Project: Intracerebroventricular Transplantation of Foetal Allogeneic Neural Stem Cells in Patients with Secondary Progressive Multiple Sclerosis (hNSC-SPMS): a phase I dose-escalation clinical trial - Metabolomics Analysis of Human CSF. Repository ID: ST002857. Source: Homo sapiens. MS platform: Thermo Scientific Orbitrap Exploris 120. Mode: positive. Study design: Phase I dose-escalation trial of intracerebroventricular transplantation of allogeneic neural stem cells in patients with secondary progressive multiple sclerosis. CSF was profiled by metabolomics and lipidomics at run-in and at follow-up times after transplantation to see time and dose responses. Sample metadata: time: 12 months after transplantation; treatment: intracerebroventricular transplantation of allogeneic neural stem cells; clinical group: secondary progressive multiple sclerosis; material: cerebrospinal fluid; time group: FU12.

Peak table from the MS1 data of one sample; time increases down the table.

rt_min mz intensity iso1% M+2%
0.61 136.0081 1.2e5 - -
0.61 161.9696 1.2e5 - -
0.61 310.9754 1.1e5 - -
0.61 283.0262 1.1e5 - -
0.61 174.0247 1.1e5 - -
0.61 227.9838 9.5e4 - -
0.61 112.0558 8.9e4 - -
0.61 119.5146 8.4e4 - -
0.61 384.9255 6.0e4 - -
0.61 118.0864 5.7e5 - -
0.61 118.0351 3.8e5 - -
0.61 97.5517 3.7e5 - -
0.61 119.0857 3.4e5 - -
0.61 156.0506 3.0e5 - -
0.61 250.9605 3.0e5 - -
0.61 156.0142 3.0e5 - -
0.61 108.0733 2.7e5 - -
0.61 93.0390 2.7e5 - -
0.61 309.9745 2.6e5 - -
0.61 270.0310 2.2e5 - -
0.61 182.9624 2.0e5 - -
0.61 103.5607 1.9e5 - -
0.61 129.0146 1.9e5 - -
0.61 165.0509 1.7e5 - -
0.61 288.9560 1.4e5 - -
0.61 172.0386 1.4e5 - -
0.61 144.0656 1.3e5 - -
0.61 72.5294 1.3e5 - -
0.61 202.9707 1.3e5 - -
0.61 206.6489 1.3e5 - -
0.61 385.8755 1.3e5 - -
0.61 140.0557 1.3e5 - -
0.61 113.0398 1.2e5 - -
0.61 340.9167 1.2e5 - -
0.61 201.9737 1.1e5 - -
0.61 402.9363 1.1e5 - -
0.61 244.0522 1.1e5 - -
0.61 366.4339 1.1e5 - -
0.61 272.5722 9.9e4 - -
0.61 355.9802 9.8e4 - -
0.61 188.1282 9.7e4 - -
0.61 304.9692 9.0e4 - -
0.61 75.0291 8.8e4 - -
0.61 426.9537 8.3e4 - -
0.62 112.5553 2.2e5 - -
0.62 130.5220 2.0e5 - -
0.62 133.0972 2.0e5 - -
0.62 130.0863 1.9e5 - -
0.62 87.0806 1.9e5 - -
0.62 325.0887 1.6e5 - -
0.62 103.0505 1.5e5 - -
0.62 314.1040 1.5e5 - -
0.62 184.0455 1.1e5 - -
0.62 114.0735 1.1e5 - -
0.62 156.0768 5.5e5 - -
0.62 268.9479 1.3e5 - -
0.62 287.9592 1.3e5 - -
0.62 99.0443 1.2e5 - -
0.62 116.0708 1.0e5 - -
0.62 327.9853 8.1e4 - -
0.62 404.9228 4.7e5 - -
0.62 472.9103 4.0e5 - -
0.62 293.9739 1.5e5 - -
0.62 610.8827 1.1e5 - -
0.63 291.9764 5.7e5 - -
0.63 250.9499 3.8e5 - -
0.63 540.8981 3.3e5 - -
0.63 608.8857 2.2e5 - -
0.63 358.9300 2.1e5 - -
0.63 728.8606 1.9e5 - -
0.63 494.9048 1.5e5 - -
0.63 474.9078 1.4e5 - -
0.63 874.8347 9.2e4 - -
0.63 522.8998 9.0e5 31 29
0.63 590.8874 7.9e5 - -
0.63 140.0683 6.9e5 - -
0.63 205.9577 4.7e5 - -
0.63 177.9961 3.3e5 - -
0.63 426.9174 2.3e5 - -
0.63 592.8843 2.2e5 - -
0.63 646.8756 2.2e5 - -
0.63 727.8636 2.1e5 - -
0.63 660.8726 2.0e5 - -
0.63 796.8476 1.7e5 - -
0.63 562.8924 1.1e5 - -
0.64 714.8630 5.5e5 45 -
0.64 782.8502 5.3e5 59 -
0.64 850.8377 5.2e5 63 -
0.64 749.3575 3.6e5 - -
0.64 918.8253 3.5e5 68 -
0.64 152.9472 2.0e5 - -
0.64 756.8443 2.0e5 - -
0.64 681.3702 1.8e5 44 -
0.64 722.8508 1.8e5 - -
0.64 334.9151 1.8e5 - -
0.64 402.9025 1.8e5 - -
0.64 674.8515 1.7e5 - -
0.64 863.8384 1.7e5 72 -
0.64 538.8772 1.7e5 - -
0.64 606.8645 1.4e5 - -
0.64 291.1930 1.1e5 - -
0.64 791.3389 1.1e5 - -
0.64 177.0610 1.0e5 - -
0.64 623.8790 8.4e5 - -
0.64 220.9345 6.8e5 - -
0.64 733.8481 6.6e5 - -
0.64 862.3362 5.9e5 103 -
0.64 699.8539 5.4e5 - -
0.64 801.8352 5.3e5 - -
0.64 424.8972 5.2e5 - -
0.64 356.9099 4.8e5 - -
0.64 930.3240 4.6e5 117 -
0.64 767.8418 4.5e5 62 -
0.64 696.8461 4.0e5 - -
0.64 560.8714 4.0e5 - -
0.64 411.0937 3.8e5 - -
0.64 628.8584 3.7e5 - -
0.64 589.8855 3.2e5 - -
0.64 293.2087 3.2e5 - -
0.64 707.1694 3.0e5 45 -
0.64 817.3448 2.9e5 53 -
0.64 885.3325 2.9e5 - -
0.64 624.3805 2.7e5 - -
0.64 298.1874 2.3e5 - -
0.64 824.8321 1.9e5 - -
0.64 146.1652 1.9e5 - -
0.64 953.3207 1.9e5 - -
0.64 904.8166 1.6e5 - -
0.64 892.8190 1.5e5 - -
0.64 259.0641 1.4e5 - -
0.64 319.2244 1.4e5 - -
0.64 599.0015 1.3e5 - -
0.64 541.1210 1.3e5 - -
0.64 493.2021 1.2e5 - -
0.64 193.1310 1.1e5 - -
0.64 174.0292 9.8e4 - -
0.64 734.9770 9.2e4 - -
0.64 185.1149 8.9e4 - -
0.64 632.3682 8.2e4 - -
0.65 907.3277 8.4e5 118 -
0.65 635.3779 8.4e5 - -
0.65 726.3615 8.0e5 137 -
0.65 812.8319 7.7e5 - -
0.65 794.3489 7.6e5 108 -
0.65 642.8631 7.4e5 - -
0.65 135.0029 7.0e5 - -
0.65 828.3427 7.0e5 82 -
0.65 692.3678 6.1e5 85 -
0.65 658.3744 5.3e5 - -
0.65 665.8608 5.1e5 - -
0.65 492.8842 4.9e5 - -
0.65 786.8251 4.9e5 - -
0.65 896.3301 4.9e5 78 -
0.65 835.8291 4.1e5 33 -
0.65 185.0420 4.0e5 - -
0.65 964.3173 3.6e5 85 -
0.65 869.8225 3.6e5 - -
0.65 365.1934 3.3e5 - -
0.65 764.8332 3.1e5 - -
0.65 327.0516 3.0e5 - -
0.65 381.2977 3.0e5 - -
0.65 169.0947 2.9e5 - -
0.65 832.8205 2.7e5 - -
0.65 106.9507 2.4e5 - -
0.65 802.3364 2.3e5 - -
0.65 321.2400 2.1e5 - -
0.65 858.8255 1.9e5 71 -
0.65 176.1222 1.7e5 - -
0.65 395.0391 1.6e5 - -
0.65 597.8741 1.4e5 - -
0.65 263.0560 1.2e5 - -
0.65 761.3561 1.2e5 - -
0.65 293.1511 1.1e5 - -
0.65 277.2138 9.0e4 - -
0.65 846.8252 8.5e5 - -
0.65 310.9128 7.9e5 - -
0.65 718.8378 7.8e5 - -
0.65 582.8628 7.8e5 - -
0.65 650.8503 5.9e5 - -
0.65 191.0766 5.2e5 - -
0.65 270.9777 4.7e5 - -
0.65 174.9380 4.6e5 - -
0.65 244.9235 3.1e5 - -
0.65 337.0750 1.8e5 - -
0.65 200.0406 1.7e5 - -
0.65 166.0475 1.7e5 - -
0.65 467.1020 1.6e5 - -
0.65 501.0869 1.2e5 - -
0.66 709.1676 1.3e5 - -
0.66 262.9156 7.5e5 - -
0.66 234.8938 7.2e5 - -
0.66 561.1278 5.1e5 31 -
0.66 287.0703 1.4e5 - -
0.66 702.6466 7.9e5 - -
0.66 714.6716 5.9e5 - -
0.66 150.9323 5.8e5 - -
0.66 441.1885 2.7e5 - -
0.66 649.1246 1.4e5 - -
0.67 454.7484 7.6e5 - -
0.67 224.8648 7.0e5 - -
0.67 340.7821 5.5e5 - -
0.67 408.7697 5.4e5 - -
0.67 396.7896 5.0e5 - -
0.67 282.8235 4.5e5 - -
0.67 350.8110 4.0e5 - -
0.67 406.7724 3.6e5 - -
0.67 348.8139 3.5e5 - -
0.67 575.1056 1.7e5 - -
0.67 195.0623 1.4e5 - -
0.67 398.7408 8.8e5 - -
0.67 676.5541 8.1e5 - -
0.67 554.6457 7.3e5 - -
0.67 98.9190 7.1e5 - -
0.67 732.5160 6.6e5 - -
0.67 790.4745 6.2e5 - -
0.67 456.6996 6.2e5 - -
0.67 328.8023 6.1e5 - -
0.67 400.7379 6.0e5 - -
0.67 504.6753 5.5e5 - -
0.67 562.6340 5.3e5 - -
0.67 458.6965 5.3e5 - -
0.67 396.7437 5.2e5 - -
0.67 142.9005 5.0e5 - -
0.67 730.5190 4.2e5 - -
0.67 214.8359 3.3e5 - -
0.67 320.7705 1.9e5 - -
0.68 364.9161 8.9e5 - -
0.68 188.1756 8.9e5 - -
0.68 604.5727 8.5e5 - -
0.68 390.7091 8.4e5 - -
0.68 388.7119 8.3e5 - -
0.68 424.8718 8.1e5 - -
0.68 366.9132 7.8e5 - -
0.68 446.6705 7.5e5 - -
0.68 504.8715 7.4e5 - -
0.68 494.6464 7.0e5 - -
0.68 610.5637 6.9e5 - -
0.68 436.6877 6.8e5 - -
0.68 482.8304 6.6e5 - -
0.68 448.6676 6.5e5 - -
0.68 502.8746 6.4e5 - -
0.68 308.9546 6.3e5 - -
0.68 664.5285 6.2e5 - -
0.68 552.6052 6.2e5 - -
0.68 330.7532 6.1e5 - -
0.68 270.7975 6.0e5 - -
0.68 506.6262 5.9e5 - -
0.68 666.5256 5.7e5 - -
0.68 484.8275 5.6e5 - -
0.68 544.6169 5.3e5 - -
0.68 540.7891 5.3e5 - -
0.68 504.6293 5.3e5 - -
0.68 422.8748 5.1e5 - -
0.68 668.5225 5.0e5 - -
0.68 274.7918 4.9e5 - -
0.68 316.9862 4.8e5 - -
0.68 724.4843 4.7e5 - -
0.68 450.6648 4.5e5 - -
0.68 480.8333 4.4e5 - -
0.68 426.8687 4.3e5 - -
0.68 378.7291 4.3e5 - -
0.68 386.7149 4.3e5 - -
0.68 250.9959 4.2e5 - -
0.68 722.4872 4.1e5 - -
0.68 662.5316 4.1e5 - -
0.68 444.6736 3.9e5 - -
0.68 600.7450 3.8e5 - -
0.68 328.9985 3.7e5 - -
0.68 328.7562 3.5e5 - -
0.68 506.8684 3.4e5 - -
0.68 212.8389 3.4e5 - -
0.68 658.7056 3.4e5 - -
0.68 368.9101 3.1e5 - -
0.68 622.5440 3.0e5 - -
0.68 566.5824 2.9e5 - -
0.68 726.4813 2.8e5 - -
0.68 716.6649 2.8e5 - -
0.68 602.5756 2.8e5 - -
0.68 620.7887 2.7e5 - -
0.68 612.5607 2.5e5 - -
0.68 104.9924 2.2e5 - -
0.68 620.5469 2.1e5 - -
0.68 660.7008 1.9e5 - -
0.68 602.7420 1.9e5 - -
0.68 720.4902 1.7e5 - -
0.68 802.4108 1.7e5 - -
0.68 496.6437 1.7e5 - -
0.68 259.0277 1.6e5 - -
0.68 544.7832 1.5e5 - -
0.68 718.6593 1.4e5 - -
0.68 150.0137 1.1e5 - -
0.68 846.5882 8.9e5 - -
0.68 554.7984 8.8e5 - -
0.68 844.5916 8.7e5 - -
0.68 152.0318 8.4e5 - -
0.68 672.7129 8.0e5 - -
0.68 786.4366 7.9e5 - -
0.68 728.6745 7.6e5 - -
0.68 786.6330 6.9e5 - -
0.68 788.6304 6.7e5 - -
0.68 778.4483 6.4e5 - -
0.68 164.0294 6.1e5 - -
0.68 614.7541 6.0e5 - -
0.68 726.6771 6.0e5 - -
0.68 730.6716 4.9e5 - -
0.68 666.7218 4.8e5 - -
0.68 842.5945 4.7e5 - -
0.68 185.0322 4.7e5 - -
0.68 904.5474 4.7e5 - -
0.68 848.5853 4.6e5 - -
0.68 902.5504 4.5e5 - -
0.68 784.6362 4.4e5 - -
0.68 510.8166 4.2e5 - -
0.68 798.4165 4.0e5 - -
0.68 562.5877 3.9e5 - -
0.68 674.7096 3.7e5 - -
0.68 564.5850 3.6e5 - -
0.68 598.7478 3.6e5 - -
0.68 542.7862 3.3e5 - -
0.68 790.6272 3.3e5 - -
0.68 796.4197 3.2e5 - -
0.68 800.4140 3.1e5 - -
0.68 788.4337 3.1e5 - -
0.68 538.7920 2.8e5 - -
0.68 512.8136 2.5e5 - -
0.68 900.3568 2.5e5 - -
0.68 554.6024 2.4e5 - -
0.68 732.6682 2.4e5 - -
0.68 170.9697 1.8e5 - -
0.68 898.3597 1.8e5 - -
0.68 840.4006 1.5e5 - -
0.68 896.3626 1.4e5 - -
0.69 261.0111 8.1e5 - -
0.69 263.0736 7.7e5 - -
0.69 211.0188 6.6e5 - -
0.69 550.8045 6.2e5 - -
0.69 436.8840 4.6e5 - -
0.69 608.7632 4.3e5 - -
0.69 90.0550 4.1e5 - -
0.69 616.9477 3.8e5 - -
0.69 556.7953 3.3e5 - -
0.69 434.8869 3.3e5 - -
0.69 614.9507 3.1e5 - -
0.69 263.0082 2.8e5 - -
0.69 264.1189 2.4e5 - -
0.69 263.0268 2.0e5 - -
0.69 724.6807 2.0e5 - -
0.69 316.1115 7.0e5 - -
0.69 144.0655 6.6e5 - -
0.69 332.0952 5.4e5 - -
0.69 499.0332 4.9e5 - -
0.69 152.0220 4.0e5 - -
0.69 354.0772 3.1e5 - -
0.69 233.0631 2.9e5 - -
0.69 231.1451 2.7e5 - -
0.69 501.0305 2.6e5 - -
0.69 87.0805 2.3e5 - -
0.69 276.1190 2.2e5 - -
0.69 129.0660 1.9e5 - -
0.69 163.0602 1.0e5 - -
0.70 245.1356 3.0e5 - -
0.70 310.1132 2.9e5 - -
0.70 249.1557 2.8e5 - -
0.70 133.0738 2.5e5 - -
0.70 162.9978 2.4e5 - -
0.70 335.0948 1.9e5 - -
0.70 412.0357 1.2e5 - -
0.70 277.0893 8.7e4 - -
0.70 146.1175 4.3e5 - -
0.70 131.1180 3.0e5 - -
0.70 235.0787 2.1e5 - -
0.70 170.0326 1.7e5 - -
0.70 505.1526 1.4e5 - -
0.70 269.0243 1.0e5 - -
0.70 292.1026 1.0e5 - -
0.70 69.0334 7.5e4 - -
0.70 210.0848 6.3e4 - -
0.71 230.1862 8.7e5 - -
0.71 244.0791 6.6e5 - -
0.71 242.9844 6.2e5 - -
0.71 314.0846 5.9e5 - -
0.71 111.0555 5.9e5 - -
0.71 278.9617 5.7e5 - -
0.71 141.0182 5.2e5 - -
0.71 274.0921 4.8e5 - -
0.71 459.0253 4.3e5 - -
0.71 178.1437 4.2e5 - -
0.71 257.0743 4.2e5 - -
0.71 176.1280 4.2e5 - -
0.71 336.9205 4.2e5 - -
0.71 256.0927 4.1e5 - -
0.71 417.0614 4.0e5 - -
0.71 233.1131 3.6e5 - -
0.71 608.1438 3.0e5 - -
0.71 212.1029 2.6e5 - -
0.71 224.1281 2.6e5 - -
0.71 189.0733 2.6e5 - -
0.71 405.0491 2.3e5 - -
0.71 129.0542 2.2e5 - -
0.71 125.0710 2.2e5 - -
